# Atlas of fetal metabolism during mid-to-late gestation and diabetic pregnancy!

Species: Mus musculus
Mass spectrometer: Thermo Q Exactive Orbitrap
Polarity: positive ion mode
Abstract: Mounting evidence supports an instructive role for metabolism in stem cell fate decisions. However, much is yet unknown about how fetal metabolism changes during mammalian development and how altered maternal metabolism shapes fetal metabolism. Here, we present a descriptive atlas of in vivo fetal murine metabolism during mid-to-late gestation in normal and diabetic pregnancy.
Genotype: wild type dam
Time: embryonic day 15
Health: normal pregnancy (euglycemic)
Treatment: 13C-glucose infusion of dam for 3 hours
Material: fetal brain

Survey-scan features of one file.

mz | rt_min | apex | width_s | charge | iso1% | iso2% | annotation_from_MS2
244.190 | 1.81 | 1.3e6 | 15 | - | - | - |
282.222 | 1.81 | 9.7e5 | 15 | 1 | 18 | - |
227.163 | 1.81 | 8.5e5 | 15 | 1 | 11 | - |
400.340 | 1.81 | 5.3e5 | 21 | 1 | 34 | - |
264.208 | 1.81 | 5.0e5 | 18 | - | - | - |
186.148 | 1.81 | 4.3e5 | 18 | - | - | - |
226.179 | 1.81 | 3.9e5 | 12 | - | - | - |
209.153 | 1.81 | 3.1e5 | 21 | - | - | - |
276.231 | 1.81 | 3.0e5 | 24 | - | - | - |
297.261 | 1.81 | 2.8e5 | 27 | - | - | - |
520.338 | 1.81 | 2.5e5 | 24 | - | - | - |
280.207 | 1.81 | 2.5e5 | 15 | - | - | - |
372.309 | 1.81 | 2.4e5 | 18 | - | - | - |
230.247 | 1.86 | 1.7e7 | 18 | 1 | 16 | 1 |
241.190 | 1.86 | 3.0e6 | 15 | 1 | 14 | - |
172.133 | 1.86 | 3.0e6 | 21 | 1 | 8 | - |
212.164 | 1.86 | 5.4e5 | 21 | - | - | - |
494.322 | 1.86 | 4.4e5 | 21 | - | - | - |
468.307 | 1.86 | 3.5e5 | 21 | - | - | - |
135.101 | 1.91 | 2.3e6 | 12 | 1 | 6 | - |
229.190 | 1.91 | 1.1e6 | 12 | - | - | - |
300.200 | 1.91 | 8.0e5 | 12 | - | - | - |
190.143 | 1.91 | 5.8e5 | 15 | - | - | - |
152.128 | 1.91 | 5.7e5 | 15 | - | - | - |
344.226 | 1.91 | 3.7e5 | 12 | - | - | - |
170.153 | 1.91 | 3.1e5 | 21 | - | - | - |
327.335 | 1.91 | 3.1e5 | 54 | - | - | - |
165.112 | 1.91 | 3.0e5 | 9 | - | - | - |
155.106 | 1.91 | 2.8e5 | 30 | - | - | - |
182.138 | 1.91 | 2.6e5 | 9 | - | - | - |
230.174 | 1.91 | 2.6e5 | 9 | - | - | - |
256.174 | 1.96 | 1.0e6 | 9 | - | - | - |
143.106 | 1.96 | 8.4e5 | 12 | - | - | - |
302.195 | 1.96 | 8.0e5 | 12 | - | - | - |
239.148 | 1.96 | 6.5e5 | 9 | - | - | - |
192.188 | 1.96 | 6.1e5 | 9 | - | - | - |
167.106 | 1.96 | 5.3e5 | 15 | - | - | - |
185.117 | 1.96 | 5.0e5 | 15 | - | - | - |
215.174 | 1.96 | 4.8e5 | 9 | - | - | - |
192.159 | 2.01 | 6.6e7 | 12 | 1 | 10 | - | Triisopropanolamine, C9H21NO3 [M+H]+
